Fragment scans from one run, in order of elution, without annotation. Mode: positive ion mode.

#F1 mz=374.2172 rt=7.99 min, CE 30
DOMINANT (> 50 %):
88.112
MAJOR (20–50 %):
59.992 / 122.061 / 68.945

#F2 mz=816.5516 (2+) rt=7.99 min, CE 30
DOMINANT (> 50 %):
184.073
TRACE (≤ 5 %):
185.077 / 644.473

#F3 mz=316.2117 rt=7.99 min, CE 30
DOMINANT (> 50 %):
121.100 / 260.056 / 88.112 / 190.082 / 72.987

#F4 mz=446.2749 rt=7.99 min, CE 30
DOMINANT (> 50 %):
88.112
MAJOR (20–50 %):
148.073 / 74.096 / 105.905 / 202.231

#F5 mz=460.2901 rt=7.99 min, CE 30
DOMINANT (> 50 %):
159.065 / 119.086 / 389.011
MAJOR (20–50 %):
154.912 / 102.127 / 447.697

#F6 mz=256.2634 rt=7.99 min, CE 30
DOMINANT (> 50 %):
256.263
MINOR (5–20 %):
91.615 / 112.371 / 132.484

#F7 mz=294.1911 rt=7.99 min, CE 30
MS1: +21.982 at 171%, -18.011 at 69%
DOMINANT (> 50 %):
114.940 / 60.030 / 235.749 / 76.053

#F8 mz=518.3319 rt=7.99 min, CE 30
DOMINANT (> 50 %):
179.623 / 59.060 / 159.444

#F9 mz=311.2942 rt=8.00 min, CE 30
DOMINANT (> 50 %):
201.223 / 62.994 / 109.101 / 79.999

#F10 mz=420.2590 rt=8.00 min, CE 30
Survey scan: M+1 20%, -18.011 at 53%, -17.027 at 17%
DOMINANT (> 50 %):
404.085 / 59.060 / 88.112 / 85.920 / 81.985

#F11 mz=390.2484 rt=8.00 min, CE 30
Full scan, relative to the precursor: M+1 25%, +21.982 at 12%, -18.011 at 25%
DOMINANT (> 50 %):
149.023
MINOR (5–20 %):
167.035 / 104.056 / 68.822

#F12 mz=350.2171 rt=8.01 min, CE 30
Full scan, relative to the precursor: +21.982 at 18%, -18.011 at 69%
DOMINANT (> 50 %):
52.296 / 82.110 / 130.594 / 52.203

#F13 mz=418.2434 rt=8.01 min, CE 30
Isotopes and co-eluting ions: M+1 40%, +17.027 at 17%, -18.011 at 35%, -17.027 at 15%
DOMINANT (> 50 %):
88.112 / 87.043 / 75.953 / 235.801

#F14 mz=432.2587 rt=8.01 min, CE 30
DOMINANT (> 50 %):
88.112
MAJOR (20–50 %):
89.114 / 72.648

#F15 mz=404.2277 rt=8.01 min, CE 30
DOMINANT (> 50 %):
88.112
MAJOR (20–50 %):
300.974 / 375.719 / 319.730 / 107.889 / 277.797

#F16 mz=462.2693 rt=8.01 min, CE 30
DOMINANT (> 50 %):
97.064 / 89.590 / 72.534 / 238.995 / 318.033 / 142.258

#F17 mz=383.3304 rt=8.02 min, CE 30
DOMINANT (> 50 %):
383.331
MAJOR (20–50 %):
88.112 / 335.918 / 250.803 / 69.001

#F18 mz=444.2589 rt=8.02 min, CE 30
DOMINANT (> 50 %):
88.112 / 203.087 / 156.812 / 124.162

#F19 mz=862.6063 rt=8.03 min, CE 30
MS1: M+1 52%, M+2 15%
DOMINANT (> 50 %):
184.073
MINOR (5–20 %):
804.554

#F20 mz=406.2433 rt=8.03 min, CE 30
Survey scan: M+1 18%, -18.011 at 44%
DOMINANT (> 50 %):
88.112 / 51.291 / 71.528 / 62.340 / 70.251

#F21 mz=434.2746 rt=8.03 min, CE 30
DOMINANT (> 50 %):
88.112 / 126.736 / 227.629 / 198.406
MAJOR (20–50 %):
129.480 / 116.917

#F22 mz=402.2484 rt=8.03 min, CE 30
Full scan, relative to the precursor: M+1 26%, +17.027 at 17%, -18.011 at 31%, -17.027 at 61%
DOMINANT (> 50 %):
88.112 / 64.916 / 53.044 / 219.211

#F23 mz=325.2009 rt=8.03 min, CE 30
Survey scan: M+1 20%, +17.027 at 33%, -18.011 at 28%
DOMINANT (> 50 %):
123.080 / 101.664 / 63.953 / 124.248 / 118.294

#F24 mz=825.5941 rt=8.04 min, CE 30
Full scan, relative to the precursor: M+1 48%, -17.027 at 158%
DOMINANT (> 50 %):
643.470
MAJOR (20–50 %):
146.982 / 184.073 / 767.457
MINOR (5–20 %):
621.486
TRACE (≤ 5 %):
337.273 / 487.221 / 185.077 / 642.518

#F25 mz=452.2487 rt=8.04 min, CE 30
DOMINANT (> 50 %):
78.753 / 133.086 / 66.138 / 98.389 / 68.760

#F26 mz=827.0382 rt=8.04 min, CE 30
DOMINANT (> 50 %):
643.469 / 146.982
MAJOR (20–50 %):
644.473 / 767.462
MINOR (5–20 %):
768.464 / 621.487 / 184.073 / 337.273
TRACE (≤ 5 %):
622.487 / 487.220

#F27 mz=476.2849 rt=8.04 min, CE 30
DOMINANT (> 50 %):
226.532 / 168.477 / 73.214 / 366.474 / 84.370 / 310.432 / 78.850 / 116.543

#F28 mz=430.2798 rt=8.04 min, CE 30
DOMINANT (> 50 %):
88.112 / 209.611 / 51.690 / 113.635

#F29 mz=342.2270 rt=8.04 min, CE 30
DOMINANT (> 50 %):
88.112 / 235.233 / 70.023 / 64.036

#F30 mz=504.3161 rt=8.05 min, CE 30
DOMINANT (> 50 %):
88.112 / 375.390 / 150.192 / 169.119

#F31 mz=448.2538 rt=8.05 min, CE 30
DOMINANT (> 50 %):
88.112
MAJOR (20–50 %):
416.479 / 99.044 / 308.177 / 52.019 / 251.143 / 351.974

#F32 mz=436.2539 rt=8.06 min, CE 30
DOMINANT (> 50 %):
149.024
MAJOR (20–50 %):
402.402 / 180.045 / 167.034 / 52.935

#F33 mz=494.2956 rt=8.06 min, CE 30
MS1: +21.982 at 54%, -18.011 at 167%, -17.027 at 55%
DOMINANT (> 50 %):
130.302 / 216.108 / 82.025 / 80.216 / 57.607 / 250.294 / 84.148

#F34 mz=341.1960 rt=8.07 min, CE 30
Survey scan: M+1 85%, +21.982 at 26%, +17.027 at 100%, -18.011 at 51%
DOMINANT (> 50 %):
113.060 / 97.064 / 251.309 / 221.307

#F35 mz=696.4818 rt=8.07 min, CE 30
DOMINANT (> 50 %):
623.383 / 511.264 / 322.199 / 327.498

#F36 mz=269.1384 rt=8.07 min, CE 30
DOMINANT (> 50 %):
233.153 / 123.081 / 104.992 / 269.136 / 123.116 / 119.085 / 101.020

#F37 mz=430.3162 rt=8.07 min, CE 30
DOMINANT (> 50 %):
88.112 / 94.749 / 94.351 / 69.884 / 75.695 / 102.757
MAJOR (20–50 %):
61.943

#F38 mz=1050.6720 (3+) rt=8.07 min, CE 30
DOMINANT (> 50 %):
1050.676
MAJOR (20–50 %):
216.123
MINOR (5–20 %):
949.931 / 1426.895 / 1342.339 / 1285.300 / 759.999 / 517.361 / 617.911 / 298.201

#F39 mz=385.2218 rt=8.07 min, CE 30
DOMINANT (> 50 %):
109.065 / 97.065 / 202.008
MAJOR (20–50 %):
62.089

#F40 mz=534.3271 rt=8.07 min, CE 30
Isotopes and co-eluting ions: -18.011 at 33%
DOMINANT (> 50 %):
57.541 / 212.217

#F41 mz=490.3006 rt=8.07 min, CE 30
DOMINANT (> 50 %):
88.112
MAJOR (20–50 %):
82.896 / 161.367 / 67.315 / 141.794

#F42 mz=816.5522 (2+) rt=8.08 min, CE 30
DOMINANT (> 50 %):
184.073
TRACE (≤ 5 %):
184.052 / 816.548 / 185.077

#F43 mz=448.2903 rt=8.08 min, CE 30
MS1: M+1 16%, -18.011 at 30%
DOMINANT (> 50 %):
88.112
MAJOR (20–50 %):
53.043 / 177.980 / 122.164 / 117.869

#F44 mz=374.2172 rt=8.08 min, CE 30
DOMINANT (> 50 %):
88.112 / 113.060 / 139.985 / 343.744

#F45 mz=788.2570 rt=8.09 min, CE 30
DOMINANT (> 50 %):
605.454
MAJOR (20–50 %):
146.982 / 729.446 / 184.073
MINOR (5–20 %):
86.096 / 583.471 / 299.258
TRACE (≤ 5 %):
202.108 / 123.117 / 216.122

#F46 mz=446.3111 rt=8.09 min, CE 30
DOMINANT (> 50 %):
88.112
MAJOR (20–50 %):
86.096 / 102.127 / 62.936 / 62.896 / 140.959

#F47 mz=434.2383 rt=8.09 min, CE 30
DOMINANT (> 50 %):
88.112 / 141.091
MAJOR (20–50 %):
255.622 / 96.167 / 355.572 / 115.727 / 268.441 / 52.618 / 258.057

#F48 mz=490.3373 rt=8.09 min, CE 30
DOMINANT (> 50 %):
88.112 / 75.153
MAJOR (20–50 %):
392.985 / 332.893 / 63.098

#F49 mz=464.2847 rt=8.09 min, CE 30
DOMINANT (> 50 %):
74.096 / 113.060 / 109.680

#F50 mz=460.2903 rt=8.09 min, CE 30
DOMINANT (> 50 %):
159.065 / 88.112 / 119.085 / 383.317
MAJOR (20–50 %):
288.278 / 78.920

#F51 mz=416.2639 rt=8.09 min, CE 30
DOMINANT (> 50 %):
88.112 / 165.330
MAJOR (20–50 %):
406.976 / 71.637 / 62.185 / 70.315

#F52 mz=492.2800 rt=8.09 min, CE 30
DOMINANT (> 50 %):
102.128 / 88.111
MAJOR (20–50 %):
375.027 / 412.255 / 135.830 / 181.089 / 124.000

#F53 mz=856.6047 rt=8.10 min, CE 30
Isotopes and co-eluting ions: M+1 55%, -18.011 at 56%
DOMINANT (> 50 %):
184.072
MINOR (5–20 %):
147.058

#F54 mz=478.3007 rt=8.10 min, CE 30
DOMINANT (> 50 %):
88.112
MAJOR (20–50 %):
59.060 / 358.769
MINOR (5–20 %):
297.138

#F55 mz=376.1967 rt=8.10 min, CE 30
DOMINANT (> 50 %):
99.044 / 88.112 / 112.437
MAJOR (20–50 %):
74.819 / 72.982 / 115.502

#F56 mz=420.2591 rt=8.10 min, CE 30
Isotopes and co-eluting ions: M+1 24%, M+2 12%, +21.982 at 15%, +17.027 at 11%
DOMINANT (> 50 %):
99.044 / 314.839 / 79.859 / 183.434 / 62.894 / 110.271

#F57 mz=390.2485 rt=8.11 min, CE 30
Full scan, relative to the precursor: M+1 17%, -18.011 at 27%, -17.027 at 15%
DOMINANT (> 50 %):
149.023
MAJOR (20–50 %):
88.112
MINOR (5–20 %):
167.034 / 238.835

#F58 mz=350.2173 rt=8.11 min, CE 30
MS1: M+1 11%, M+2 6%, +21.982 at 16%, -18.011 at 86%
DOMINANT (> 50 %):
52.629 / 133.624 / 244.163 / 221.444

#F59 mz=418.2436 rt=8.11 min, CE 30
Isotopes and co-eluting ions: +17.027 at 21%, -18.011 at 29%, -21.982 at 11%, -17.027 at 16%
DOMINANT (> 50 %):
88.112 / 59.060 / 61.415 / 76.063

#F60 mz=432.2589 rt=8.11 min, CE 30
DOMINANT (> 50 %):
88.112
MAJOR (20–50 %):
338.364 / 254.040 / 76.047

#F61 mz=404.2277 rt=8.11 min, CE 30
DOMINANT (> 50 %):
88.112
MAJOR (20–50 %):
207.869

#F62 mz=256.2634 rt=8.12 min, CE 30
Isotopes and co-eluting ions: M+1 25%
DOMINANT (> 50 %):
256.262
MINOR (5–20 %):
212.173 / 222.337 / 51.196 / 105.412

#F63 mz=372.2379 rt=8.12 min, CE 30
DOMINANT (> 50 %):
88.112
MAJOR (20–50 %):
190.984 / 362.066 / 150.099 / 75.983 / 92.057

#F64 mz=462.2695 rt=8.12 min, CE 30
DOMINANT (> 50 %):
88.112 / 102.127 / 99.044 / 62.062 / 86.877
MAJOR (20–50 %):
71.085

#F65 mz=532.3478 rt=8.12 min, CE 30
DOMINANT (> 50 %):
88.112 / 59.060
MAJOR (20–50 %):
289.055 / 216.218

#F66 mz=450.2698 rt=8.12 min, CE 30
DOMINANT (> 50 %):
88.112
MAJOR (20–50 %):
59.060 / 400.257 / 220.070 / 260.275 / 188.964 / 69.094

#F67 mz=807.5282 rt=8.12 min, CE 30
DOMINANT (> 50 %):
184.073
MAJOR (20–50 %):
185.076
MINOR (5–20 %):
186.078 / 86.096
TRACE (≤ 5 %):
124.999 / 146.982

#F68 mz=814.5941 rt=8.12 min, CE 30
DOMINANT (> 50 %):
184.073
MINOR (5–20 %):
86.096 / 146.982
TRACE (≤ 5 %):
466.558 / 627.535

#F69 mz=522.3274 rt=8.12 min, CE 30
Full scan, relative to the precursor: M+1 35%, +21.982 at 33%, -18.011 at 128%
DOMINANT (> 50 %):
88.112 / 133.109 / 326.577 / 328.868 / 72.584 / 207.747

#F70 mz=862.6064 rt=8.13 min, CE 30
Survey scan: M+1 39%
DOMINANT (> 50 %):
184.073
MINOR (5–20 %):
101.195 / 345.330 / 206.652

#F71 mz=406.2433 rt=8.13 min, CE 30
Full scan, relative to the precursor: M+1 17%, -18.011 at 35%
DOMINANT (> 50 %):
88.112 / 177.489 / 65.741 / 90.532 / 145.655 / 239.143 / 88.069 / 117.228 / 109.356

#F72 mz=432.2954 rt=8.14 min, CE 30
DOMINANT (> 50 %):
88.112
MAJOR (20–50 %):
59.060 / 415.619 / 201.457 / 395.172 / 141.239

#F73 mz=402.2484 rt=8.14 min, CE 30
DOMINANT (> 50 %):
88.112
MAJOR (20–50 %):
102.128 / 59.060 / 173.816 / 209.149

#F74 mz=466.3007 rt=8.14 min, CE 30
DOMINANT (> 50 %):
266.203 / 97.065 / 130.632 / 276.954 / 58.739

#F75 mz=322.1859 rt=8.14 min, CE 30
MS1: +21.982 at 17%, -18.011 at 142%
DOMINANT (> 50 %):
101.352 / 147.155 / 56.716 / 179.871 / 157.615 / 73.247 / 194.232

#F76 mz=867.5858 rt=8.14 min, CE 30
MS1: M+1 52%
DOMINANT (> 50 %):
623.507 / 102.054 / 339.290
MAJOR (20–50 %):
184.074
MINOR (5–20 %):
300.055 / 406.480

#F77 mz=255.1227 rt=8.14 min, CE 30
DOMINANT (> 50 %):
117.020 / 65.199 / 178.388

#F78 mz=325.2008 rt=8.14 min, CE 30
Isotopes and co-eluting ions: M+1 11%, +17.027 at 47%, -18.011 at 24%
DOMINANT (> 50 %):
123.834 / 149.790 / 141.091 / 180.513 / 159.469 / 130.529 / 107.419

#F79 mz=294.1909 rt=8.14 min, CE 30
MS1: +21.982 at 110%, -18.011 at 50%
DOMINANT (> 50 %):
123.081 / 55.903 / 84.022 / 201.089

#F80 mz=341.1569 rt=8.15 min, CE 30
DOMINANT (> 50 %):
341.155
MAJOR (20–50 %):
97.798 / 60.351 / 165.985

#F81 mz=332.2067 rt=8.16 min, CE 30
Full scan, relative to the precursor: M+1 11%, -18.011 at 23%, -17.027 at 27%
DOMINANT (> 50 %):
88.112 / 147.062 / 98.909 / 113.059 / 55.966

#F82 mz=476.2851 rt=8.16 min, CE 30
DOMINANT (> 50 %):
59.060
MAJOR (20–50 %):
88.112 / 85.964 / 237.212 / 141.055

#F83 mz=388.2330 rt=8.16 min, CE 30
DOMINANT (> 50 %):
88.112
MAJOR (20–50 %):
102.127 / 156.902 / 155.877

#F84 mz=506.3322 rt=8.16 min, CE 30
DOMINANT (> 50 %):
88.112
MAJOR (20–50 %):
213.213 / 337.259 / 248.047 / 59.060 / 99.044 / 71.946

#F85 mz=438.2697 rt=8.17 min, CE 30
DOMINANT (> 50 %):
239.150 / 89.059 / 76.964 / 197.917

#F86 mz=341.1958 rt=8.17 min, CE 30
DOMINANT (> 50 %):
209.080 / 76.089 / 97.534

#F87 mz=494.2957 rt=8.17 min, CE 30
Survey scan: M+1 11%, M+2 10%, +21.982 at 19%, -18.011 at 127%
DOMINANT (> 50 %):
59.061 / 97.065 / 109.198 / 83.189 / 284.890

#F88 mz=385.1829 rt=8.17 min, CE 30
DOMINANT (> 50 %):
109.065 / 88.112
MAJOR (20–50 %):
217.760 / 97.064 / 133.077

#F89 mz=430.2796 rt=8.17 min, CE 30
DOMINANT (> 50 %):
88.112
MAJOR (20–50 %):
197.472 / 164.197 / 417.838

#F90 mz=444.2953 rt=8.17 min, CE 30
DOMINANT (> 50 %):
88.112
MAJOR (20–50 %):
148.556 / 95.102 / 179.128

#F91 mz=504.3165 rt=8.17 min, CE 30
DOMINANT (> 50 %):
88.112
MAJOR (20–50 %):
62.729 / 103.589 / 61.703

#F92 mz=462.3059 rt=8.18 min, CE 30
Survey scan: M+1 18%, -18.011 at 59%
DOMINANT (> 50 %):
88.112 / 99.044 / 292.687
MAJOR (20–50 %):
211.202 / 115.074

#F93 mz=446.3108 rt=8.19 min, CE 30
DOMINANT (> 50 %):
88.112
MAJOR (20–50 %):
97.065 / 227.063 / 443.467

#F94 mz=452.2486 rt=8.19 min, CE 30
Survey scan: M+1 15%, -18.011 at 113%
DOMINANT (> 50 %):
133.085 / 271.760 / 115.991 / 89.059 / 239.150 / 139.020 / 77.054 / 94.123 / 130.100 / 59.060

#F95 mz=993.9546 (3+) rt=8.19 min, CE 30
DOMINANT (> 50 %):
993.958 / 216.123
MINOR (5–20 %):
285.181 / 533.331 / 367.261 / 298.200 / 485.286 / 768.465 / 855.560 / 568.355

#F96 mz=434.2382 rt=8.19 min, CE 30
DOMINANT (> 50 %):
88.112
MAJOR (20–50 %):
74.096 / 130.121 / 381.087 / 149.043

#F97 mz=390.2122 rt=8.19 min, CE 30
DOMINANT (> 50 %):
149.023
MAJOR (20–50 %):
88.112
MINOR (5–20 %):
71.086 / 167.035

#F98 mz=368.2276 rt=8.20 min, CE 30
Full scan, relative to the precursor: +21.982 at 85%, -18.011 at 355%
DOMINANT (> 50 %):
250.745 / 85.011 / 125.516 / 240.577

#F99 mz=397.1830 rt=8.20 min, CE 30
DOMINANT (> 50 %):
75.367 / 54.364 / 149.863 / 59.852 / 278.829 / 51.744

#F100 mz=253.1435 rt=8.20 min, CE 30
DOMINANT (> 50 %):
237.183 / 61.041 / 236.030 / 121.878 / 195.196 / 227.016 / 111.869 / 59.891 / 120.009 / 221.941

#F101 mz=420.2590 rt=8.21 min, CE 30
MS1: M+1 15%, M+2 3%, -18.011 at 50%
DOMINANT (> 50 %):
59.060 / 88.112 / 82.981
MAJOR (20–50 %):
253.216

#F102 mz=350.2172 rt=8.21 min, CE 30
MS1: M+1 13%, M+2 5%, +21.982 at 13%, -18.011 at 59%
DOMINANT (> 50 %):
123.080 / 99.044 / 329.643 / 205.317 / 165.202 / 63.159 / 63.637 / 85.219 / 75.705 / 262.544

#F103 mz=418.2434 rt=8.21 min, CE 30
DOMINANT (> 50 %):
88.112
MAJOR (20–50 %):
58.957 / 74.096 / 97.065 / 63.966

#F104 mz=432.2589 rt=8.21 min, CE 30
DOMINANT (> 50 %):
88.112
MAJOR (20–50 %):
159.065
MINOR (5–20 %):
105.910 / 136.819

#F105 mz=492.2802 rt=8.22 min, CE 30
DOMINANT (> 50 %):
102.128 / 59.060 / 88.112
MAJOR (20–50 %):
82.951 / 420.241 / 179.105 / 151.877

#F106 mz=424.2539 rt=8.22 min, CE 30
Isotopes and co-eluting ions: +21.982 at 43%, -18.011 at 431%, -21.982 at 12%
DOMINANT (> 50 %):
133.086 / 89.060 / 59.060 / 62.974 / 234.765 / 58.929

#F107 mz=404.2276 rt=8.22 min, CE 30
DOMINANT (> 50 %):
88.112
MAJOR (20–50 %):
59.060 / 63.429 / 65.213 / 214.643 / 57.902 / 56.602 / 51.882

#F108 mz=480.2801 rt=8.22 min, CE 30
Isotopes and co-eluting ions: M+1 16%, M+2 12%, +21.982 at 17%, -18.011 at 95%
DOMINANT (> 50 %):
88.112 / 59.061 / 113.496 / 76.205 / 150.842 / 71.842 / 100.166

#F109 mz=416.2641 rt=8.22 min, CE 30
DOMINANT (> 50 %):
88.112
MAJOR (20–50 %):
120.089 / 355.417 / 330.059 / 216.826 / 84.955 / 74.096 / 84.080 / 373.355

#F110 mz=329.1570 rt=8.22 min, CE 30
DOMINANT (> 50 %):
136.222 / 184.481 / 82.807 / 213.411 / 56.288 / 51.699

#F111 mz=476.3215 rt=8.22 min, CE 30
DOMINANT (> 50 %):
97.065 / 59.060 / 87.180 / 56.442 / 91.227 / 58.131 / 110.879 / 126.222

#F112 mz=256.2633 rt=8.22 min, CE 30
DOMINANT (> 50 %):
256.263
MINOR (5–20 %):
77.514 / 56.092 / 92.302 / 127.936 / 137.098 / 107.579 / 77.600

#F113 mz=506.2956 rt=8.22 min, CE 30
DOMINANT (> 50 %):
88.112
MAJOR (20–50 %):
166.133 / 175.856 / 62.902

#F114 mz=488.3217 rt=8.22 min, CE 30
DOMINANT (> 50 %):
88.112 / 299.976 / 221.187 / 142.879

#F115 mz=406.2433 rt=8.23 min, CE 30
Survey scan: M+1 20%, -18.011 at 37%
DOMINANT (> 50 %):
88.112 / 271.186 / 89.562 / 72.050

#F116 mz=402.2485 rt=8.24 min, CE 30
DOMINANT (> 50 %):
88.112
MAJOR (20–50 %):
73.699 / 331.120 / 163.157

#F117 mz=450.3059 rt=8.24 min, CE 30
DOMINANT (> 50 %):
88.112
MAJOR (20–50 %):
59.060 / 97.064 / 103.059 / 83.036 / 77.080

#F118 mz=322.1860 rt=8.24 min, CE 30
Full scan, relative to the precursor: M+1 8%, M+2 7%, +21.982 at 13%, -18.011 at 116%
DOMINANT (> 50 %):
59.027 / 63.085 / 246.294 / 305.115 / 297.780 / 60.013

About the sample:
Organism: Caenorhabditis elegans
Mass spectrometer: Thermo Orbitrap ID-X Tribrid
Sample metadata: material: whole worms (day 1 adults); genotype: osm-8(dr170) mutant; medium: NGM plates with OP50, 51 mM NaCl; time: day 1 adult; method: positive mode lipidomics, C18; sample source: C.Elegans tissue
Dataset: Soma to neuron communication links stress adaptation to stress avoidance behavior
